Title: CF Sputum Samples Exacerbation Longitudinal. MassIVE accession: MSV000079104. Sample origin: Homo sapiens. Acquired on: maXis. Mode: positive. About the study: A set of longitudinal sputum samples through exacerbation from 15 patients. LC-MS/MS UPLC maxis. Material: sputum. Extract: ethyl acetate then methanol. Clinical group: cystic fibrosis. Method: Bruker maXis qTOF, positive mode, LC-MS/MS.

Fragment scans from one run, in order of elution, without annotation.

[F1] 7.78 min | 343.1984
104.1076  39%, 111.1136  41%, 112.9949  43%, 114.9133  31%, 145.0370  31%, 153.0370  35%, 169.0208  29%, 175.0399  32%, 177.0203  27%, 193.0567  44%, 199.0394  31%, 215.0616  34%, 216.0814  26%, 227.1732  28%, 227.9358  25%, 232.8506  36%, 240.1036  37%, 247.0235  29%, 253.9117  41%, 263.0948  25%, 265.8782  46%, 268.8885  40%, 280.9453  35%, 295.1987  46%, 296.1261  34%, 319.1429  35%, 341.2026  40%, 343.1967  100%

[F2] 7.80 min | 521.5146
123.0463  100%, 184.0770  55%, 295.2021  81%, 319.2140  69%, 336.8858  63%, 343.1943  56%, 348.3791  55%, 383.1307  58%, 404.8434  65%, 426.4926  76%, 434.8477  56%, 437.9908  57%, 442.4961  60%, 451.4922  58%, 456.1771  65%, 456.7937  73%, 463.2476  62%, 463.9804  73%, 467.2398  67%, 472.8533  54%, 475.8268  64%, 479.1465  61%, 479.2712  64%, 481.5045  86%, 496.8218  70%, 498.4987  79%, 498.5139  55%, 498.7444  68%

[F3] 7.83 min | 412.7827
124.9966  35%, 137.1328  38%, 153.0542  36%, 185.0531  32%, 198.9635  32%, 214.9216  29%, 242.0628  35%, 279.2699  29%, 295.2012  39%, 300.8862  35%, 301.1438  51%, 314.2025  35%, 319.1974  40%, 320.1926  30%, 321.2105  70%, 322.2113  30%, 331.4107  29%, 337.2073  92%, 338.2069  37%, 339.2269  100%, 340.2343  80%, 343.2164  40%, 350.8910  30%, 351.8758  34%, 357.2392  40%, 368.8965  47%, 377.3406  33%, 401.7819  37%

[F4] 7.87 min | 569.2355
115.9675  13%, 125.9955  12%, 134.9439  11%, 158.9602  14%, 184.0690  14%, 228.9585  12%, 269.9796  11%, 283.0675  11%, 302.8766  11%, 322.2292  18%, 339.2315  13%, 343.2091  12%, 371.1805  14%, 378.8150  13%, 394.8628  13%, 404.8561  11%, 411.3120  13%, 441.2581  16%, 454.8264  15%, 499.1646  16%, 503.1810  12%, 504.0743  15%, 504.3380  11%, 526.3365  12%, 528.3634  12%, 554.4557  12%, 563.5370  12%, 569.2363  100%

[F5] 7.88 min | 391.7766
104.1123  56%, 149.0246  100%, 187.1518  43%, 199.9670  46%, 234.9020  36%, 237.1155  36%, 254.9180  41%, 274.1782  39%, 274.9178  42%, 279.2732  52%, 284.0695  39%, 295.9103  38%, 308.8947  38%, 312.9045  39%, 313.1098  42%, 313.9132  44%, 319.1962  44%, 321.2195  46%, 324.2365  54%, 325.2140  40%, 328.8975  47%, 333.2651  59%, 339.2208  80%, 341.8867  45%, 348.7097  58%, 355.9418  51%, 368.2072  39%, 381.2787  45%

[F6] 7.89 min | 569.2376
123.1191  6%, 165.9276  7%, 175.0321  7%, 214.9245  9%, 226.9520  8%, 298.9074  6%, 314.3295  8%, 316.8963  7%, 362.8575  6%, 381.9707  8%, 390.0606  6%, 404.0829  9%, 408.8335  6%, 421.1703  9%, 430.8603  5%, 436.8461  5%, 443.8371  7%, 452.8210  7%, 457.3170  7%, 460.8520  5%, 462.3575  6%, 478.3407  9%, 488.0510  10%, 494.8058  9%, 499.2601  7%, 526.3433  8%, 567.3751  6%, 569.2370  100%

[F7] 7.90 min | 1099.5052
179.1290  4%, 263.1303  4%, 418.1168  4%, 464.3191  6%, 553.2661  5%, 567.3229  3%, 569.1161  4%, 569.2361  100%, 570.2375  34%, 571.2381  22%, 571.3926  5%, 572.2484  10%, 573.2399  6%, 722.7058  5%, 740.5451  3%, 749.5081  4%, 782.5575  5%, 803.7866  4%, 817.6128  3%, 833.5782  4%, 835.6769  3%, 921.0829  6%, 943.9883  4%, 948.6290  6%, 966.2469  6%, 968.6735  4%, 994.2733  4%, 1084.8035  4%

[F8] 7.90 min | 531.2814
104.0649  14%, 119.0864  100%, 120.0892  31%, 133.0649  70%, 139.0083  16%, 143.0949  13%, 157.0988  15%, 181.1028  12%, 242.0132  13%, 262.9262  11%, 263.1376  11%, 298.9341  14%, 326.8830  12%, 346.9319  14%, 356.8886  12%, 379.9197  18%, 395.8191  14%, 396.9695  16%, 425.1414  12%, 425.3220  11%, 439.2579  12%, 462.3186  14%, 474.8071  12%, 490.3752  14%, 504.3504  13%, 526.9553  13%, 529.3474  12%, 529.3851  12%

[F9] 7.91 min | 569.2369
177.1633  7%, 226.9514  8%, 239.0717  10%, 298.8963  9%, 327.2249  7%, 340.1998  7%, 348.0151  13%, 352.8696  7%, 380.8552  6%, 391.7684  10%, 395.9946  14%, 410.8440  9%, 430.8933  9%, 440.8401  9%, 464.3363  6%, 466.3583  6%, 468.7855  8%, 471.1541  6%, 473.8015  7%, 495.2660  10%, 502.3153  6%, 503.5382  7%, 504.3469  7%, 507.3683  7%, 521.3056  10%, 526.3433  9%, 563.9150  7%, 569.2371  100%

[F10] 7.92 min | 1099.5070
182.0522  6%, 379.1947  3%, 553.2614  4%, 563.2914  5%, 567.5931  6%, 569.2359  100%, 569.3250  5%, 569.3726  3%, 570.2399  34%, 570.3845  3%, 571.2416  21%, 571.2927  4%, 572.2392  10%, 742.6479  7%, 758.5799  4%, 792.5695  6%, 808.6237  4%, 844.6065  5%, 850.0230  6%, 871.8035  3%, 913.5604  4%, 933.1357  4%, 940.7198  4%, 972.7286  4%, 1007.5079  3%, 1027.7917  5%, 1035.7250  3%, 1052.5092  3%

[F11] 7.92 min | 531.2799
91.0569  13%, 105.0712  17%, 111.0486  16%, 119.0877  100%, 120.0873  14%, 129.0519  12%, 133.0640  15%, 135.0791  11%, 145.0993  13%, 184.0717  13%, 207.1076  13%, 210.9603  13%, 220.9414  11%, 223.0942  12%, 239.1055  13%, 302.9147  14%, 312.9197  12%, 319.1962  13%, 320.9587  12%, 330.8965  11%, 339.2130  11%, 353.1463  15%, 413.2962  12%, 414.9081  12%, 433.9475  15%, 493.1910  15%, 504.3513  12%, 509.3516  11%

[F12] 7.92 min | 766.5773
105.1090  23%, 146.9821  33%, 164.0112  20%, 184.0742  100%, 185.0773  28%, 188.9257  20%, 263.2336  18%, 270.9909  25%, 271.1154  21%, 332.3099  19%, 361.2746  18%, 405.2319  17%, 463.3419  18%, 464.3448  19%, 479.3453  18%, 504.3335  18%, 553.2667  53%, 554.2747  30%, 563.5408  18%, 604.7771  21%, 608.7774  19%, 621.2690  18%, 685.1562  20%, 689.7115  26%, 707.5038  33%, 709.5294  26%, 723.4956  20%, 766.5746  85%

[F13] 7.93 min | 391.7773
111.1157  28%, 149.0209  46%, 184.0825  31%, 185.0829  28%, 198.0551  27%, 217.9578  27%, 231.1046  28%, 274.9102  33%, 280.2719  40%, 294.9081  28%, 305.0243  31%, 319.1962  41%, 321.2095  100%, 325.2139  30%, 326.2141  36%, 333.2729  32%, 337.2188  43%, 339.2208  59%, 340.2291  29%, 343.2054  30%, 343.8952  44%, 344.7593  33%, 350.8835  39%, 356.8886  28%, 364.9379  34%, 367.1959  39%, 368.8720  34%, 377.1203  34%

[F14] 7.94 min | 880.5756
184.0717  7%, 283.0184  7%, 305.1495  8%, 349.2005  7%, 357.1443  8%, 478.3393  6%, 490.2342  9%, 504.3827  8%, 513.3209  6%, 553.2629  100%, 554.2651  42%, 555.2692  14%, 555.3043  7%, 604.8162  6%, 690.7206  10%, 705.7977  6%, 722.7593  6%, 750.4838  6%, 750.5219  7%, 754.8845  8%, 767.5960  7%, 778.5577  9%, 782.5781  6%, 782.6446  6%, 790.0726  6%, 792.5975  7%, 808.5890  15%, 877.6660  6%

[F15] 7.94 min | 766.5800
146.9825  23%, 184.0750  100%, 185.0795  25%, 186.0815  11%, 288.9270  11%, 433.2472  13%, 437.2039  13%, 492.3693  11%, 553.2543  17%, 553.2881  15%, 555.2621  11%, 561.5436  14%, 567.7686  11%, 583.7418  15%, 588.7919  14%, 593.2722  15%, 615.2616  12%, 627.5641  21%, 654.7250  12%, 707.5051  46%, 708.4807  11%, 708.5143  33%, 709.5024  12%, 710.5449  15%, 711.5672  12%, 734.5781  11%, 746.2155  11%, 763.6036  14%

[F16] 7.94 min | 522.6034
165.1646  10%, 166.0943  9%, 186.0073  9%, 224.9142  8%, 230.9050  8%, 255.0705  9%, 270.3230  10%, 271.3252  9%, 306.1898  10%, 321.2155  6%, 337.1927  9%, 339.2931  7%, 350.1420  8%, 375.1287  10%, 380.9057  9%, 381.9901  8%, 387.8548  7%, 391.9890  10%, 395.4760  10%, 396.2006  8%, 396.8545  6%, 405.2720  8%, 445.2764  8%, 455.3486  9%, 462.1346  7%, 507.1666  7%, 516.2379  7%, 522.6052  100%

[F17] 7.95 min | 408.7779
125.0033  44%, 135.0110  29%, 184.0735  100%, 190.0983  34%, 224.1031  36%, 256.1715  34%, 264.2740  35%, 271.1744  44%, 272.9503  31%, 280.2185  31%, 284.6938  35%, 295.1994  33%, 296.2076  32%, 313.2042  33%, 317.1927  35%, 319.1998  28%, 320.2033  36%, 327.1602  40%, 329.1827  28%, 329.8872  36%, 332.2250  37%, 339.2265  41%, 346.0280  30%, 350.3088  30%, 362.8575  29%, 376.0737  36%, 382.8775  30%, 407.2491  30%

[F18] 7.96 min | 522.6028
131.0058  13%, 164.0182  10%, 166.0841  12%, 180.0518  15%, 184.0717  10%, 185.0775  14%, 209.0453  12%, 211.0644  10%, 239.2440  10%, 316.8893  10%, 331.2151  10%, 337.2787  11%, 343.2165  10%, 350.1122  14%, 383.1969  10%, 406.9243  10%, 424.4851  10%, 451.4922  13%, 456.3416  14%, 476.8388  11%, 477.9346  12%, 478.3524  13%, 479.2059  13%, 480.5137  14%, 484.0890  13%, 492.3472  12%, 492.3769  10%, 522.6041  100%

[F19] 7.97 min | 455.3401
95.0867  39%, 109.1026  44%, 121.1025  46%, 135.1127  38%, 136.9255  30%, 162.0538  44%, 166.0584  30%, 205.1959  31%, 234.9081  32%, 237.1554  41%, 241.9709  74%, 259.0880  36%, 267.1681  42%, 274.9003  36%, 324.8676  43%, 331.2076  32%, 333.1703  31%, 337.2047  34%, 339.2208  34%, 349.1596  37%, 364.9037  34%, 368.8720  35%, 371.2419  43%, 380.3272  39%, 385.2957  38%, 394.8311  33%, 422.2043  38%, 455.3399  100%

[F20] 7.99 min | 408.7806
123.1169  21%, 131.0856  23%, 147.1146  22%, 181.0868  27%, 184.0719  23%, 218.9196  22%, 240.0944  26%, 240.2671  24%, 264.2754  36%, 265.2653  22%, 278.9407  21%, 282.9269  26%, 293.1745  29%, 295.1987  26%, 296.2006  23%, 309.1361  21%, 315.2193  25%, 321.2179  28%, 334.8616  22%, 335.2313  26%, 337.2037  25%, 339.2267  100%, 340.2401  37%, 350.9730  22%, 357.2318  21%, 359.2272  26%, 367.2074  27%, 370.8853  22%

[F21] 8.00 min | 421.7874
135.1197  16%, 147.1176  41%, 161.1330  18%, 220.9405  22%, 253.1385  16%, 268.1529  17%, 292.1701  17%, 295.1979  21%, 306.1968  18%, 309.8766  17%, 313.2036  34%, 321.2146  41%, 322.2139  16%, 339.2235  100%, 341.8610  16%, 343.1994  26%, 356.1436  47%, 356.2873  18%, 357.2268  16%, 358.1606  17%, 361.2330  17%, 365.1478  91%, 365.6544  23%, 366.1327  19%, 376.6663  16%, 377.1657  17%, 378.6600  17%, 419.2799  34%

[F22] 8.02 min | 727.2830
95.0867  6%, 155.0129  6%, 167.1450  6%, 184.0806  10%, 277.1123  5%, 335.2659  6%, 338.2790  7%, 339.2909  10%, 340.2805  5%, 392.2922  6%, 404.0869  6%, 413.1910  5%, 458.6842  5%, 478.3132  5%, 502.8507  6%, 504.3536  10%, 565.2202  5%, 587.7203  5%, 659.2918  100%, 659.3569  6%, 660.2975  35%, 660.8450  5%, 661.3023  7%, 661.3567  5%, 662.4348  6%, 665.3035  5%, 678.3179  8%, 727.2741  5%

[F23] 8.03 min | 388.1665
119.0829  30%, 147.1185  100%, 148.1162  26%, 149.0274  59%, 161.1279  32%, 175.0163  22%, 189.1669  31%, 220.1788  24%, 223.0734  25%, 232.9417  20%, 248.9259  22%, 273.1345  27%, 302.8974  20%, 306.9007  32%, 312.9056  21%, 319.1678  27%, 320.8981  29%, 325.2443  23%, 326.0524  29%, 326.2033  21%, 331.2224  22%, 345.2128  47%, 349.1447  28%, 356.1483  23%, 356.4000  23%, 365.1490  22%, 365.6683  32%, 376.6567  32%

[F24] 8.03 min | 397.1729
135.0040  16%, 147.1193  100%, 148.1248  26%, 161.1304  30%, 164.0207  19%, 181.0290  15%, 184.0447  17%, 189.1665  31%, 223.1002  16%, 224.1120  15%, 253.0562  20%, 262.9334  21%, 295.1974  43%, 297.8787  17%, 313.2086  24%, 321.2089  42%, 322.2089  16%, 325.1079  15%, 325.2838  18%, 331.2216  43%, 332.2209  19%, 339.2220  57%, 349.2343  15%, 354.9438  21%, 356.6631  15%, 357.2401  23%, 365.1512  15%, 367.6537  16%

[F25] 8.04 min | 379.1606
125.9374  51%, 133.1007  30%, 146.9414  30%, 147.1190  100%, 148.1211  25%, 158.1307  40%, 162.9520  33%, 189.1610  31%, 276.1556  32%, 278.9057  38%, 290.1089  23%, 294.9093  31%, 303.1919  28%, 312.9036  39%, 313.2101  29%, 314.9296  23%, 315.2723  34%, 321.3867  56%, 330.9182  31%, 331.2179  59%, 331.3600  46%, 355.2475  26%, 356.1333  28%, 359.2498  27%, 363.2367  25%, 365.1498  41%, 377.2363  29%, 377.3523  26%

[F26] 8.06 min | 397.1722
95.0828  27%, 125.0033  24%, 147.1182  42%, 230.9353  26%, 256.9110  28%, 269.1398  29%, 272.8978  25%, 280.0720  31%, 295.1987  34%, 296.9623  29%, 298.2395  30%, 301.1439  23%, 302.8870  29%, 303.1849  26%, 312.9162  31%, 313.2094  48%, 321.2138  39%, 326.9298  33%, 331.2213  36%, 332.2183  29%, 333.2138  25%, 339.2256  100%, 345.2399  27%, 357.2256  24%, 361.9217  31%, 364.0982  29%, 365.1395  27%, 371.2150  31%

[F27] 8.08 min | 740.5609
104.1084  9%, 135.0896  8%, 146.9841  17%, 158.9627  8%, 184.0755  100%, 195.0112  7%, 195.1029  8%, 213.1571  7%, 269.2345  8%, 348.2565  8%, 479.9119  8%, 502.8507  7%, 504.3290  8%, 535.5406  7%, 603.5493  8%, 605.7563  7%, 606.7658  10%, 612.8451  7%, 628.7022  7%, 646.7849  8%, 649.1760  7%, 661.2543  11%, 682.5001  18%, 683.5527  7%, 698.5149  8%, 719.2858  7%, 719.3552  8%, 740.5572  11%

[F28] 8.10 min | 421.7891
146.0285  21%, 150.9783  20%, 158.0406  22%, 180.9636  23%, 184.0750  21%, 220.9236  21%, 226.9633  27%, 280.9153  20%, 288.9440  28%, 295.2001  37%, 296.2014  33%, 304.9201  19%, 309.9029  19%, 313.2026  21%, 314.1989  23%, 321.2134  45%, 322.2173  39%, 326.9046  21%, 327.2178  22%, 335.1712  19%, 339.2285  100%, 357.2293  42%, 358.2321  22%, 371.2703  29%, 373.2462  19%, 379.2838  22%, 419.2818  26%, 420.1948  24%

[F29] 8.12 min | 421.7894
222.9129  45%, 228.0650  42%, 240.9202  36%, 245.8551  42%, 249.1457  36%, 272.1487  48%, 295.0585  42%, 295.1953  36%, 301.1128  50%, 308.9050  35%, 313.2116  42%, 321.2157  86%, 322.2146  40%, 326.3975  55%, 331.2180  100%, 339.2211  55%, 340.2284  42%, 342.8442  39%, 343.2017  39%, 356.2009  43%, 358.2321  35%, 360.9086  48%, 365.6645  39%, 378.8538  46%, 378.9390  44%, 390.8590  47%, 391.1423  39%, 419.3385  38%

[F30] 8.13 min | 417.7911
104.1137  44%, 111.0822  73%, 128.1559  40%, 148.1187  57%, 159.0781  50%, 184.0741  40%, 244.1356  65%, 253.1480  49%, 266.8982  46%, 286.8739  44%, 287.8827  50%, 295.2002  82%, 304.1560  58%, 313.2120  79%, 314.2166  43%, 316.9495  54%, 321.2118  89%, 339.2311  81%, 340.2273  84%, 343.1982  56%, 358.2246  48%, 371.2305  100%, 371.2764  45%, 372.2308  44%, 388.7686  65%, 389.2335  42%, 415.2243  42%, 417.7938  57%

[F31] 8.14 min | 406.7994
104.1116  18%, 125.1413  19%, 136.9348  22%, 181.0466  16%, 184.0715  34%, 185.0856  20%, 195.1251  18%, 213.0235  19%, 222.0817  17%, 263.1497  16%, 275.0719  17%, 275.2733  21%, 275.8977  20%, 295.2046  17%, 296.1980  19%, 305.2364  20%, 313.2077  22%, 320.1988  19%, 321.2142  32%, 333.1884  21%, 333.2502  16%, 337.2168  16%, 339.2251  100%, 341.2541  16%, 347.1358  17%, 352.8717  20%, 385.2528  21%, 405.2720  21%

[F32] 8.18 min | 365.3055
97.1020  21%, 111.1178  19%, 134.9393  26%, 149.0284  36%, 162.9418  19%, 170.9684  32%, 177.0600  34%, 183.0659  19%, 219.2201  22%, 226.9514  21%, 267.1616  17%, 279.2200  26%, 282.8834  23%, 285.9174  31%, 295.1940  77%, 300.8883  24%, 301.1335  8%, 313.2033  100%, 314.2166  17%, 317.8430  21%, 326.1566  21%, 331.2156  57%, 332.2192  16%, 332.2446  15%, 333.2466  31%, 348.1600  20%, 349.2340  8%

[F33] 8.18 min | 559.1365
95.0072  13%, 136.9348  13%, 140.1534  15%, 251.2107  12%, 264.2582  13%, 268.3144  14%, 277.1421  13%, 281.1421  13%, 284.8752  13%, 288.9233  12%, 294.1294  13%, 301.2142  100%, 302.2212  24%, 308.9157  13%, 313.2127  16%, 331.2260  11%, 339.2292  12%, 341.2284  12%, 348.2379  13%, 352.2306  12%, 371.2265  28%, 389.2357  12%, 404.3110  31%, 427.8417  17%, 465.1386  11%, 490.3488  14%, 518.8185  13%, 559.1384  43%

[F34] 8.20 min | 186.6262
91.0550  37%, 100.9919  33%, 101.9542  39%, 123.0308  57%, 128.9592  36%, 134.0983  64%, 144.0822  46%, 149.1177  100%, 162.9062  41%, 172.9975  41%

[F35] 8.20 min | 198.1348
97.9924  33%, 114.0913  37%, 116.9404  40%, 120.9426  35%, 122.9479  44%, 129.1152  38%, 138.9543  25%, 139.0693  32%, 140.9581  37%, 156.9624  36%, 156.9965  38%, 157.0938  38%, 157.9531  12%, 157.9756  24%, 174.9777  100%, 176.9832  36%, 192.9904  27%

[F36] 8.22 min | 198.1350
102.9533  19%, 137.1305  30%, 138.9550  37%, 140.9580  33%, 152.9508  22%, 156.9651  31%, 157.9711  48%, 158.9702  74%, 170.0989  44%, 174.9743  100%, 175.9786  65%, 190.9224  29%

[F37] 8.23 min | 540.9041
281.9035  23%, 321.2169  60%, 339.2231  66%, 393.2825  25%, 394.2975  22%, 404.4991  24%, 412.7928  31%, 413.2841  32%, 414.3083  22%, 414.7784  26%, 422.2921  22%, 424.4781  22%, 425.1702  22%, 433.4916  22%, 433.9890  27%, 442.6723  27%, 451.4919  30%, 452.4993  26%, 454.5251  24%, 480.4819  39%, 489.4836  22%, 492.9435  23%, 498.4975  63%, 499.0112  50%, 504.3498  100%, 507.4977  44%, 507.9916  23%, 538.7757  26%

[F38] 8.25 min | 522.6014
146.9897  4%, 149.1328  5%, 155.0129  3%, 184.0771  4%, 185.0775  4%, 196.9168  4%, 213.9657  3%, 235.9830  6%, 236.2429  4%, 270.3145  4%, 286.9178  6%, 295.1235  3%, 301.2026  4%, 323.2375  5%, 334.2391  4%, 339.2320  3%, 340.2365  4%, 340.8719  4%, 345.2547  3%, 349.3753  4%, 414.8878  4%, 443.2503  4%, 453.9483  4%, 467.7304  3%, 488.3105  5%, 519.3173  4%, 519.4080  4%, 522.6017  100%

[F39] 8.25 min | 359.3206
91.0569  40%, 95.0858  36%, 109.1023  100%, 109.9962  12%, 111.1178  31%, 123.1191  33%, 136.1232  25%, 137.0606  28%, 146.9945  38%, 149.1377  28%, 174.9136  14%, 195.1779  26%, 211.1020  43%, 222.1322  27%, 222.9427  25%, 222.9902  21%, 224.9172  25%, 237.9529  45%, 255.1691  33%, 258.1534  40%, 285.2805  60%, 290.1733  20%, 302.7346  11%, 322.2292  23%, 332.2228  25%, 336.0353  19%, 341.2417  30%, 357.1819  42%

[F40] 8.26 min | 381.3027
112.0296  100%, 113.0373  33%, 114.0254  28%, 125.9932  26%, 131.0018  26%, 136.9325  24%, 149.0284  27%, 172.0303  21%, 181.0466  31%, 195.0695  23%, 206.9329  27%, 223.0497  27%, 224.0673  28%, 231.9435  25%, 244.9354  28%, 269.2051  23%, 292.8985  23%, 313.2049  20%, 315.2087  29%, 317.1302  23%, 323.2371  27%, 323.3842  32%, 328.9048  21%, 341.2320  26%, 342.2622  27%, 359.2416  33%, 363.2443  21%, 364.1628  23%

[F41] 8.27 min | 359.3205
95.0881  43%, 96.0849  39%, 97.1020  50%, 107.9664  42%, 109.1026  100%, 123.1147  35%, 184.0771  39%, 187.1682  31%, 199.1713  42%, 220.9236  52%, 224.9142  29%, 233.2182  53%, 249.2682  39%, 269.1365  28%, 292.9122  9%, 296.9177  27%, 306.9042  45%, 307.1762  32%, 341.2370  84%, 343.2312  34%

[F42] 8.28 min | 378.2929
97.0197  23%, 112.0289  100%, 114.0870  19%, 131.0017  23%, 174.1222  17%, 191.0214  17%, 216.9160  15%, 223.0530  24%, 226.1491  22%, 239.0378  16%, 245.1615  24%, 246.1548  17%, 251.0972  19%, 294.9013  19%, 299.8984  15%, 301.2267  15%, 314.0966  21%, 314.9190  18%, 317.2082  19%, 323.2312  16%, 325.2324  15%, 330.9182  15%, 339.2235  16%, 341.2410  23%, 357.2346  17%, 359.2536  28%, 360.2515  16%, 376.3157  23%

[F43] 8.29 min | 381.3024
94.0185  45%, 114.0318  52%, 123.1169  44%, 131.0058  46%, 133.1007  38%, 137.0536  39%, 142.0303  45%, 145.0202  51%, 188.9257  34%, 192.0653  51%, 208.0997  34%, 224.0584  30%, 227.0953  48%, 281.2256  34%, 295.2055  41%, 296.1980  32%, 313.2052  42%, 321.2117  80%, 323.2318  34%, 324.2282  41%, 331.2241  34%, 339.2237  73%, 340.2481  35%, 341.2399  100%, 344.8517  34%, 357.2346  35%, 359.2526  53%, 378.2419  34%

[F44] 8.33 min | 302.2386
118.0860  59%, 149.1353  60%, 175.1137  77%, 188.9585  42%, 212.2436  100%, 213.0816  48%, 218.9285  43%, 234.9264  75%, 239.1363  39%, 265.1503  61%, 271.8040  11%, 272.1224  20%, 272.1979  11%, 283.1646  47%, 297.1884  38%, 300.1638  37%

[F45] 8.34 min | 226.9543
90.9771  24%, 95.0848  29%, 110.1089  16%, 111.1157  18%, 112.9932  100%, 130.9995  88%, 143.9986  36%, 149.0138  20%, 164.9881  18%, 166.0687  20%, 166.1636  21%, 182.0844  22%, 196.0436  11%, 196.1328  15%, 212.1327  18%

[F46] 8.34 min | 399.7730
95.0857  9%, 109.0995  9%, 112.0273  19%, 146.9849  12%, 149.0162  12%, 185.1912  11%, 199.1376  10%, 223.0506  20%, 245.1603  100%, 246.1620  19%, 295.1987  14%, 312.8774  10%, 313.2128  15%, 321.2156  17%, 322.2185  14%, 323.2258  21%, 324.2285  10%, 331.9508  10%, 339.2227  16%, 341.2425  17%, 342.2309  16%, 378.2924  78%, 378.7964  57%, 379.2978  22%, 379.7971  10%, 380.2937  10%, 387.2945  9%, 397.2748  14%

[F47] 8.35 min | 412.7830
95.0848  31%, 110.1006  41%, 123.1169  35%, 135.1197  41%, 146.9862  38%, 150.1288  42%, 171.0060  31%, 172.1253  47%, 189.0200  31%, 209.0828  39%, 271.7745  36%, 272.1552  52%, 291.1878  34%, 301.1430  100%, 303.2196  31%, 320.1890  31%, 321.2127  47%, 322.2157  91%, 325.2336  35%, 333.2865  33%, 337.2064  51%, 339.2247  80%, 343.1943  62%, 343.2312  36%, 348.2268  31%, 371.1613  34%, 378.3000  38%, 382.3325  34%

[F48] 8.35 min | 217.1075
98.9728  54%, 100.9919  100%, 104.9642  42%, 110.9773  47%, 112.9970  38%, 115.0606  50%, 131.0030  70%, 134.0691  53%, 135.1035  39%, 149.0113  89%, 167.0241  41%, 173.1179  42%, 181.9770  34%

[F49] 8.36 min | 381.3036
95.0499  14%, 98.9800  13%, 102.9654  15%, 112.0272  17%, 123.0441  15%, 124.1193  17%, 131.0037  100%, 132.9974  13%, 138.9919  13%, 149.0128  23%, 150.1310  17%, 152.1151  17%, 153.0050  31%, 169.0286  16%, 215.0675  17%, 224.0516  18%, 237.1186  18%, 260.1333  13%, 323.2300  30%, 324.2321  31%, 341.2394  48%, 341.3681  18%, 342.2425  23%, 343.2357  13%, 349.2228  15%, 359.2492  15%, 360.2557  30%, 377.2711  14%

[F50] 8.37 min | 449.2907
140.0120  40%, 149.9847  14%, 151.1569  37%, 155.0278  38%, 163.0180  35%, 177.0865  28%, 186.9531  20%, 199.0141  19%, 242.9305  31%, 246.0767  17%, 263.1271  14%, 265.1519  32%, 277.1454  24%, 279.1668  19%, 307.1468  31%, 323.2411  30%, 329.2483  48%, 330.2502  37%, 345.2285  20%, 346.2350  40%, 347.2656  24%, 359.2499  23%, 381.3003  100%, 382.3025  45%, 383.3060  31%, 389.2396  26%, 446.3395  22%, 447.3466  14%

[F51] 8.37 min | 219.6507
98.9771  28%, 100.9879  9%, 107.0852  5%, 109.1047  8%, 112.9929  31%, 116.9877  10%, 131.0030  100%, 131.0400  12%, 133.0334  9%, 147.0645  10%, 149.0133  22%, 150.0164  10%, 167.0215  13%, 175.1084  4%, 192.1701  9%
